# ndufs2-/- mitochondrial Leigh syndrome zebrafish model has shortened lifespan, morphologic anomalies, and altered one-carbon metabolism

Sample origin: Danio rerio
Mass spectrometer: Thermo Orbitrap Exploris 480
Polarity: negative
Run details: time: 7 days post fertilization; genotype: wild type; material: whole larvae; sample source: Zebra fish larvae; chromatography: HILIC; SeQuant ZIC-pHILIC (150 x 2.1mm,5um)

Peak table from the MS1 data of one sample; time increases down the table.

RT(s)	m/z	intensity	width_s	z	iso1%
79	474.759	7.8e5	17	-	-
79	347.173	7.1e5	19	-	-
79	207.070	6.7e5	6	-	-
79	926.526	6.3e5	6	-	-
79	472.242	6.2e5	23	-	-
79	554.326	4.3e5	13	-	-
79	243.197	3.7e5	13	-	-
81	504.212	2.0e6	14	-	-
81	385.152	1.9e6	6	-	-
81	582.379	1.9e6	23	1	42
81	492.347	1.9e6	17	1	32
81	336.186	1.8e6	17	-	-
81	440.212	1.3e6	26	-	-
81	209.155	1.3e6	10	-	-
81	293.094	1.2e6	14	-	-
81	558.334	1.1e6	16	-	-
81	165.020	1.1e6	62	-	-
81	1010.638	1.0e6	11	-	-
81	248.582	1.0e6	10	-	-
81	441.160	8.5e5	17	-	-
81	637.397	7.7e5	29	-	-
81	527.298	7.2e5	13	-	-
81	315.255	7.2e5	9	-	-
81	302.130	6.7e5	20	-	-
81	396.155	6.3e5	10	-	-
81	121.030	5.4e5	16	-	-
81	480.322	5.4e5	7	-	-
81	499.274	5.1e5	11	-	-
82	379.216	2.1e6	24	-	-
82	199.134	1.9e6	11	-	-
82	253.145	1.6e6	14	-	-
82	245.140	5.3e5	10	-	-
84	475.266	1.3e6	22	2	67
84	607.389	1.0e6	9	-	-
84	333.121	5.6e5	7	-	-
85	450.300	1.7e6	16	-	-
85	506.326	1.7e6	14	-	-
87	543.301	2.0e6	29	-	-
87	555.350	2.0e6	20	-	-
87	336.149	1.6e6	11	-	-
87	531.271	1.0e6	7	-	-
87	925.523	8.7e5	19	-	-
87	551.348	4.4e5	13	-	-
88	448.242	1.9e6	22	-	-
88	322.170	1.7e6	10	-	-
88	496.274	5.4e5	6	-	-
89	315.607	1.2e6	9	-	-
89	227.129	9.9e5	7	-	-
91	1052.650	1.8e6	11	-	-
91	476.274	1.6e6	6	-	-
91	701.359	1.4e6	26	-	-
91	388.180	1.4e6	14	-	-
91	1040.650	1.0e6	9	-	-
91	250.088	1.0e6	11	-	-
92	473.250	1.3e6	11	-	-
92	292.123	1.0e6	14	-	-
94	742.389	1.4e6	14	-	-
94	225.081	1.3e6	7	-	-
94	352.180	1.2e6	13	-	-
94	318.139	1.1e6	10	-	-
95	546.283	1.7e6	16	-	-
95	533.284	1.6e6	11	-	-
95	449.752	1.6e6	8	-	-
96	998.603	1.5e6	14	-	-
96	596.300	1.4e6	11	-	-
98	285.615	1.8e6	6	-	-
98	329.191	1.6e6	10	-	-
99	234.081	1.9e6	7	-	-
99	201.114	1.7e6	6	-	-
99	362.165	1.5e6	16	-	-
99	359.181	1.1e6	7	-	-
101	364.180	1.9e6	14	-	-
101	285.127	1.7e6	6	-	-
101	393.242	1.5e6	10	-	-
101	500.280	1.4e6	9	-	-
102	159.103	2.0e6	14	-	-
102	447.312	1.6e6	6	-	-
102	187.098	1.3e6	6	-	-
104	228.161	2.1e6	4	-	-
104	476.279	2.1e6	26	-	-
104	470.263	1.8e6	7	-	-
104	183.103	1.6e6	4	-	-
104	961.628	1.2e6	6	-	-
104	189.114	1.2e6	10	-	-
104	170.083	1.1e6	4	-	-
104	466.331	1.0e6	27	-	-
104	506.326	9.8e5	9	-	-
104	450.300	8.7e5	24	-	-
104	492.347	8.0e5	16	-	-
104	159.067	7.6e5	11	-	-
105	171.012	2.1e6	7	-	-
105	565.363	2.0e6	29	1	32
105	438.300	1.8e6	16	-	-
105	508.342	1.7e6	56	-	-
105	582.379	1.5e6	33	-	-
105	613.304	6.4e5	9	-	-
105	455.252	6.3e5	6	-	-
105	563.348	6.0e5	9	-	-
105	744.520	5.1e5	6	-	-
105	540.331	4.4e5	10	-	-
